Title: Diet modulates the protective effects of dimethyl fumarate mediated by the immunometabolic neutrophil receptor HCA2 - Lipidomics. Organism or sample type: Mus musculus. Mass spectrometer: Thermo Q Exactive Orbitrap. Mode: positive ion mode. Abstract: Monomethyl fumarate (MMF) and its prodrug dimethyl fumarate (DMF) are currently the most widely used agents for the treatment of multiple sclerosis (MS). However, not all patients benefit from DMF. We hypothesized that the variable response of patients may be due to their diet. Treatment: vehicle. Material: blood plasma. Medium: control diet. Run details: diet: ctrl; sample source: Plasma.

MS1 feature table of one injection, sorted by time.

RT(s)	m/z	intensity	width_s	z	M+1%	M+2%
181	1014.150	4.7e6	20	-	-	-
181	847.544	4.5e6	20	2	58	-
181	886.566	4.4e6	14	-	-	-
181	835.188	4.0e6	28	-	-	-
181	856.881	4.0e6	28	3	119	-
181	849.862	3.5e6	28	-	-	-
181	722.957	3.4e6	25	2	127	-
181	690.188	3.3e6	22	-	-	-
181	711.950	3.1e6	17	-	-	-
181	825.532	2.9e6	20	2	155	-
181	744.969	2.6e6	33	2	139	-
181	1296.305	2.5e6	22	-	-	-
181	1186.241	2.1e6	9	-	-	-
181	832.191	2.0e6	23	-	-	-
181	690.439	1.9e6	19	-	-	-
181	894.225	1.9e6	22	-	-	-
181	1317.816	1.9e6	20	-	-	-
184	459.245	9.1e6	28	-	-	-
184	796.503	5.1e6	31	-	-	-
184	1029.622	4.9e6	20	1	68	-
184	871.891	3.7e6	22	-	-	-
184	781.827	3.7e6	23	-	-	-
184	782.495	3.1e6	37	-	-	-
184	864.205	2.9e6	17	3	85	-
184	777.988	2.5e6	28	1	67	-
184	820.179	2.1e6	14	3	127	-
184	878.880	1.9e6	37	3	141	-
184	668.425	1.7e6	31	-	-	-
184	865.542	1.2e6	20	-	-	-
187	1261.312	9.7e6	9	2	89	-
187	1509.479	8.9e6	9	2	214	-
187	1274.294	3.9e6	23	-	-	-
187	798.180	2.1e6	26	-	-	-
187	700.943	1.9e6	36	-	-	-
187	313.271	1.8e6	26	-	-	-
187	829.848	1.2e6	28	-	-	-
190	825.852	1.2e7	26	1	33	-
190	811.178	8.2e6	20	3	169	-
190	826.522	5.7e6	31	1	78	-
190	856.544	5.6e6	28	-	-	-
190	886.232	4.6e6	26	-	-	-
190	803.518	2.9e6	26	-	-	-
190	842.541	2.6e6	23	-	-	-
190	791.165	2.4e6	20	-	-	-
190	835.522	2.2e6	17	-	-	-
190	1514.015	2.0e6	11	-	-	-
190	1164.226	1.9e6	26	-	-	-
190	1521.985	1.8e6	14	-	-	-
190	945.607	1.6e6	39	-	-	-
190	872.224	1.5e6	28	-	-	-
190	805.837	1.3e6	34	-	-	-
190	726.275	1.2e6	31	-	-	-
192	528.241	1.2e7	17	1	27	-
192	572.367	1.0e7	14	-	-	-
192	1534.991	9.7e6	14	1	80	30
192	826.187	8.3e6	37	1	30	-
192	796.836	6.5e6	28	3	84	-
192	1098.186	2.9e6	8	-	-	-
192	767.821	2.3e6	22	-	-	-
192	752.476	2.1e6	29	3	118	-
192	1208.251	1.9e6	23	-	-	-
192	767.151	1.9e6	34	-	-	-
192	1142.213	1.4e6	23	-	-	-
195	454.290	9.6e6	20	1	27	-
195	511.385	4.9e6	11	1	20	-
195	782.161	3.9e6	29	-	-	-
195	782.830	1.0e6	11	-	-	-
198	762.491	4.0e6	17	3	104	-
198	1090.694	2.4e6	14	-	-	-
198	777.167	2.1e6	14	3	122	-
201	485.260	1.2e7	14	1	23	-
201	718.466	9.6e6	17	3	99	-
201	551.377	6.9e6	17	1	26	-
201	747.816	6.0e6	17	3	88	-
201	487.349	5.5e6	14	1	25	-
201	560.308	5.0e6	12	1	31	-
201	1069.185	3.5e6	17	2	65	-
201	1053.672	2.4e6	14	-	-	-
201	651.093	2.4e6	14	3	70	-
201	621.741	2.2e6	11	3	102	-
201	492.304	2.1e6	12	-	-	-
201	665.768	1.6e6	11	3	156	-
201	906.033	1.6e6	11	-	-	-
201	946.111	1.4e6	14	-	-	-
201	937.062	1.2e6	20	-	-	-
204	689.115	1.2e7	18	3	127	-
204	540.362	1.2e7	11	1	28	-
204	1002.644	6.3e6	18	2	107	-
204	480.305	5.5e6	14	-	-	-
204	733.141	4.8e6	23	3	150	-
204	1024.655	4.2e6	20	2	119	-
204	892.535	3.2e6	20	2	71	-
204	901.580	3.1e6	43	2	96	-
204	1046.666	3.0e6	12	2	107	-
204	839.995	2.6e6	14	2	108	-
204	636.417	2.4e6	20	3	149	-
204	914.547	2.4e6	11	2	66	-
204	928.090	2.4e6	17	-	-	-
204	923.597	2.1e6	14	2	84	-
204	862.008	2.0e6	14	2	78	-
204	1031.697	1.7e6	11	1	83	-
204	884.522	1.4e6	14	-	-	-
204	1048.174	1.3e6	11	-	-	-
207	958.617	1.1e7	17	2	98	-
207	980.630	8.2e6	20	2	122	-
207	857.557	4.7e6	17	2	76	-
207	826.495	3.9e6	14	2	100	-
207	870.522	3.8e6	17	2	96	-
207	848.509	3.8e6	17	2	83	-
207	879.571	3.4e6	14	2	84	-
207	817.982	3.3e6	17	2	88	-
207	795.969	2.5e6	17	2	76	-
207	562.344	2.3e6	12	-	-	-
207	906.077	2.3e6	17	2	78	-
207	884.065	1.9e6	20	1	75	-
207	598.384	1.5e6	17	-	-	-
207	607.066	1.5e6	12	3	122	-
207	951.108	8.8e5	14	-	-	-
207	972.618	8.5e5	12	-	-	-
207	549.171	5.3e5	20	-	-	-
207	568.336	5.2e5	34	-	-	-
209	570.349	6.6e6	11	-	-	-
209	480.342	5.6e6	14	1	24	-
209	835.544	3.5e6	17	2	90	-
209	804.483	2.9e6	17	2	101	-
209	813.531	2.9e6	20	2	84	-
209	773.956	2.6e6	17	2	93	-
209	782.470	2.1e6	17	2	88	-
209	751.944	1.7e6	17	2	49	-
209	533.196	1.6e6	23	-	-	-
209	352.318	1.3e6	11	-	-	-
209	760.458	1.0e6	17	2	96	-
209	624.740	6.8e5	17	-	-	-
209	784.573	6.6e5	20	-	-	-
209	625.406	6.4e5	17	-	-	-
209	581.173	5.5e5	20	-	-	-
209	595.388	5.3e5	17	-	-	-
212	601.063	1.0e7	23	3	114	-
212	547.212	9.6e6	23	1	28	-
212	563.186	3.0e6	23	1	39	-
212	862.052	2.4e6	23	2	130	-
212	791.518	2.0e6	17	2	86	-
212	309.276	1.8e6	73	-	-	-
212	769.506	1.4e6	17	2	94	-
212	1071.435	1.2e6	17	-	-	-
212	863.556	9.6e5	14	-	-	-
212	895.556	8.5e5	17	-	-	-
212	890.563	5.9e5	15	-	-	-
212	584.279	5.5e5	12	-	-	-
215	586.388	5.7e6	20	3	99	-
215	818.025	4.1e6	17	2	106	-
215	840.039	3.4e6	20	1	53	-
215	445.266	1.5e6	15	-	-	-
215	841.540	1.1e6	22	-	-	-
215	729.931	8.4e5	12	-	-	-
215	1326.775	6.8e5	17	-	-	-
215	1137.519	5.6e5	11	1	88	-
218	473.261	5.1e6	11	1	18	-
218	796.013	3.8e6	17	2	95	-
218	1125.518	3.7e6	11	1	57	-
218	774.000	3.1e6	17	2	100	-
218	571.712	2.9e6	17	3	84	-
218	492.342	2.3e6	11	1	35	-
218	548.308	1.2e6	11	-	-	-
218	1194.698	1.2e6	20	1	64	-
218	1238.723	1.2e6	20	1	75	26
218	557.037	1.1e6	9	3	118	-
218	1282.749	1.0e6	17	1	61	-
218	1097.523	9.7e5	11	1	60	-
218	747.493	8.8e5	15	2	75	-
218	1111.503	8.0e5	14	1	68	-
218	765.488	5.6e5	11	-	-	-
218	600.321	5.1e5	11	-	-	-
218	785.494	3.5e5	22	-	-	-
221	760.500	8.9e6	14	2	95	-
221	738.488	5.0e6	14	2	80	-
221	676.230	3.7e6	20	1	43	9
221	716.475	3.2e6	14	2	61	-
221	614.178	1.9e6	20	1	46	-
221	751.987	1.6e6	17	2	87	-
221	657.199	1.2e6	14	1	39	-
221	684.160	1.0e6	14	-	-	-
221	1106.647	9.1e5	17	1	56	-
221	1150.671	8.9e5	23	1	64	-
221	729.974	6.9e5	12	2	71	-
221	632.167	6.9e5	20	1	40	-
221	703.470	5.1e5	14	-	-	-
221	1247.334	5.0e5	14	1	79	-
221	638.152	3.0e5	11	-	-	-
224	536.368	8.6e6	14	1	30	6
224	530.355	2.4e6	14	-	-	-
224	369.382	2.1e6	12	-	-	-
224	558.350	1.9e6	12	-	-	-
224	694.462	1.2e6	17	2	85	-
224	604.249	9.4e5	17	1	33	-
224	601.330	7.8e5	12	-	-	-
224	631.160	3.1e5	14	-	-	-
226	561.228	9.7e6	11	1	33	-
226	554.173	5.5e6	8	1	49	-
226	371.099	4.9e6	8	1	28	-
226	577.202	3.8e6	11	-	-	-
226	355.068	2.6e6	8	-	-	-
226	590.233	9.8e5	36	1	37	-
226	900.237	7.6e5	17	-	-	-
226	914.912	5.1e5	20	-	-	-
226	871.221	5.1e5	14	-	-	-
226	256.298	3.7e5	22	-	-	-
229	428.371	3.2e6	11	-	-	-
229	574.384	1.2e6	17	1	30	-
229	1042.683	8.9e5	22	-	-	-
229	1062.616	7.0e5	17	1	67	-
229	812.185	5.6e5	11	-	-	-
229	923.584	3.7e5	14	-	-	-
232	562.324	7.8e6	26	-	-	-
232	1139.536	7.1e6	19	1	70	31
232	650.436	4.6e6	13	1	35	-
232	1162.520	1.9e6	11	1	42	-
232	672.418	1.1e6	8	-	-	-
232	842.526	9.2e5	18	-	-	-
232	841.201	7.2e5	11	-	-	-
235	600.399	2.1e6	8	-	-	-
237	1137.699	6.6e6	21	1	60	18
237	1103.703	3.8e6	16	1	47	-
237	1019.699	2.3e6	27	1	58	-
237	524.433	2.3e6	20	-	-	-
237	1098.692	1.7e6	13	-	-	-
237	646.098	1.1e6	21	-	-	-
239	1365.887	6.4e6	13	-	-	-
239	1085.684	5.6e6	13	1	65	30
239	1366.389	5.1e6	16	-	-	-
239	1059.219	3.6e6	16	-	-	-
239	341.303	2.2e6	21	-	-	-
239	1661.061	2.0e6	16	1	142	-
239	660.438	1.9e6	16	-	-	-
239	937.613	1.6e6	16	-	-	-
239	1067.700	1.4e6	16	-	-	-
239	447.284	1.3e6	16	-	-	-
239	869.371	1.2e6	16	-	-	-
239	1045.711	1.2e6	16	-	-	-
239	981.639	1.1e6	16	-	-	-
242	524.336	1.0e7	13	-	-	-
242	808.030	4.6e6	16	2	66	-
242	524.315	4.2e6	13	-	-	-
242	893.587	1.6e6	16	-	-	-
242	540.327	1.5e6	11	-	-	-
242	915.600	1.2e6	13	2	90	-
242	1253.705	9.1e5	10	-	-	-
242	524.688	9.0e5	16	-	-	-
242	616.747	7.5e5	19	-	-	-
245	570.289	8.1e6	17	1	36	-
245	1005.683	5.3e6	13	1	57	-
245	1095.728	5.0e6	13	1	58	-
245	1027.664	3.6e6	11	1	68	-
245	1104.207	3.0e6	16	-	-	-
245	563.328	2.6e6	21	-	-	-
245	850.063	1.5e6	8	-	-	-
245	872.077	1.4e6	16	-	-	-
245	1127.669	1.0e6	23	-	-	-
245	532.374	9.1e5	16	-	-	-
245	564.322	5.7e5	21	-	-	-
248	572.366	6.3e6	17	1	36	-
248	614.338	3.6e6	12	-	-	-
248	282.277	2.3e6	12	1	16	-
248	784.575	1.0e6	9	-	-	-
250	563.548	1.6e6	9	-	-	-
250	891.353	9.1e5	6	1	59	-
250	682.325	7.2e5	8	-	-	-
252	575.245	4.6e6	12	1	33	7
252	561.230	1.8e6	9	-	-	-
252	576.400	1.8e6	12	1	29	-
252	591.219	7.3e5	15	-	-	-
252	598.382	4.3e5	9	-	-	-
252	629.437	2.6e5	7	-	-	-
252	609.206	2.5e5	7	-	-	-
252	1084.724	2.4e5	7	-	-	-
252	739.498	2.1e5	8	-	-	-
252	340.392	2.0e5	7	-	-	-
254	408.307	1.7e6	8	1	23	-
254	793.626	7.5e5	7	-	-	-
254	584.306	6.6e5	12	1	39	-
254	406.291	6.1e5	8	-	-	-
254	266.172	5.3e5	8	-	-	-
254	1018.686	5.1e5	10	2	66	-
254	652.497	4.8e5	5	1	21	-
254	974.660	4.7e5	14	2	85	-
254	338.341	3.3e5	50	-	-	-
254	406.328	2.8e5	37	-	-	-
254	1040.699	2.4e5	12	-	-	-
254	714.486	2.0e5	7	-	-	-
256	628.193	4.4e6	9	1	52	40
256	366.218	8.1e5	7	-	-	-
256	589.261	5.0e5	14	1	33	-
256	371.100	3.9e5	9	-	-	-
256	355.069	2.8e5	7	-	-	-
257	585.269	1.7e6	8	1	38	-
257	508.375	1.3e6	11	1	28	-
257	607.252	4.5e5	8	1	35	-
257	299.138	3.8e5	8	-	-	-
257	629.232	3.6e5	7	-	-	-
257	651.215	2.9e5	7	-	-	-
257	1130.614	2.5e5	7	-	-	-
257	608.471	2.2e5	8	-	-	-
257	530.356	2.0e5	11	-	-	-
259	440.291	4.4e5	11	1	31	-
259	995.668	2.9e5	9	2	77	-
259	1008.738	2.2e5	8	-	-	-
259	732.480	2.2e5	11	1	47	-
259	664.454	2.1e5	14	1	34	-
259	1018.180	2.0e5	11	-	-	-
259	480.380	1.9e5	11	-	-	-
261	908.621	3.1e5	14	2	76	-
261	974.156	2.7e5	15	-	-	-
262	560.367	9.2e6	11	1	29	5
262	501.294	1.8e6	11	1	25	-
262	532.373	1.3e6	11	1	26	-
262	520.375	1.0e6	11	1	25	-
262	628.355	5.7e5	11	1	31	-
262	576.341	4.4e5	12	-	-	-
262	473.299	4.4e5	11	1	26	-
262	707.505	3.7e5	12	1	49	-
262	964.712	2.3e5	8	-	-	-
262	951.642	2.2e5	14	2	115	-
262	905.370	2.2e5	11	1	66	-
264	510.391	9.8e6	11	1	29	5
264	793.626	2.9e6	9	1	48	11
264	489.312	1.5e6	9	1	32	-
264	511.294	1.2e6	9	1	33	-
264	771.644	1.1e6	12	1	54	-
264	362.302	9.2e5	10	1	19	-
264	424.281	8.0e5	10	1	25	-
264	536.407	6.3e5	12	-	-	-
264	466.328	5.7e5	9	1	26	-
264	266.172	5.7e5	10	-	-	-
264	602.417	4.6e5	12	1	30	-
264	564.402	4.3e5	14	1	38	-
264	920.686	2.6e5	9	-	-	-
264	250.177	2.3e5	19	-	-	-
264	929.628	2.2e5	19	2	101	-
264	886.608	2.1e5	14	2	92	-
264	431.383	1.9e5	14	-	-	-
266	710.197	2.1e6	9	1	61	41
266	1047.685	4.4e5	10	1	60	-
266	876.661	4.1e5	9	-	-	-
266	715.153	2.0e5	12	-	-	-
269	832.635	3.8e5	10	-	-	-
269	468.344	2.3e5	10	-	-	-
269	584.428	2.2e5	10	-	-	-
271	678.470	1.5e6	11	1	49	14
271	788.610	5.1e5	9	-	-	-
271	508.412	2.7e5	14	1	24	-
271	700.452	2.3e5	11	1	47	-
273	744.584	4.6e5	8	1	49	-
274	503.328	7.7e5	14	1	30	-
274	547.292	5.0e5	17	-	-	-
274	562.423	4.3e5	17	1	34	-
274	672.460	3.8e5	12	-	-	-
274	456.404	2.7e5	10	1	34	-
274	328.321	2.0e5	7	-	-	-
276	700.557	4.4e5	8	1	38	-
279	525.310	4.6e5	17	1	37	-
279	656.530	4.3e5	10	1	31	-
279	629.438	2.6e5	18	-	-	-
281	546.353	6.2e6	11	1	27	5
281	950.636	1.9e6	8	1	60	23
281	615.459	1.5e6	8	1	36	-
281	487.279	1.3e6	10	1	25	-
281	955.590	1.3e6	8	1	61	-
281	560.368	1.3e6	10	1	34	-
281	720.457	1.3e6	8	1	41	-
281	727.501	1.1e6	8	-	-	-
281	698.475	7.7e5	8	1	46	-
281	705.518	6.4e5	8	1	36	-
281	637.441	6.3e5	8	-	-	-
281	544.338	6.0e5	13	-	-	-
281	694.441	6.0e5	8	1	48	-
281	459.247	5.5e5	11	-	-	-
281	542.321	5.3e5	11	1	22	-
281	532.373	3.5e5	8	-	-	-
281	554.415	3.4e5	7	1	21	-
281	612.505	3.1e5	8	-	-	-
281	854.555	2.4e5	31	-	-	-
281	584.404	2.2e5	5	-	-	-
281	704.486	2.2e5	8	1	50	-
281	617.474	2.1e5	10	-	-	-
281	718.244	2.0e5	19	-	-	-
281	562.327	2.0e5	11	-	-	-
283	1029.675	2.0e6	10	1	60	22
283	518.321	1.4e6	11	1	32	-
283	455.334	7.3e5	10	-	-	-
283	1051.655	4.2e5	10	1	58	-
283	453.318	2.9e5	10	-	-	-
283	339.154	2.8e5	10	-	-	-
283	782.568	2.4e5	13	-	-	-
283	684.396	2.3e5	19	1	49	-
286	790.558	1.3e6	15	1	48	15
286	812.541	7.1e5	15	1	45	-
286	633.469	4.2e5	12	1	45	-
286	568.477	2.9e5	8	-	-	-
286	708.482	2.1e5	8	-	-	-
288	600.399	4.7e6	10	1	30	6
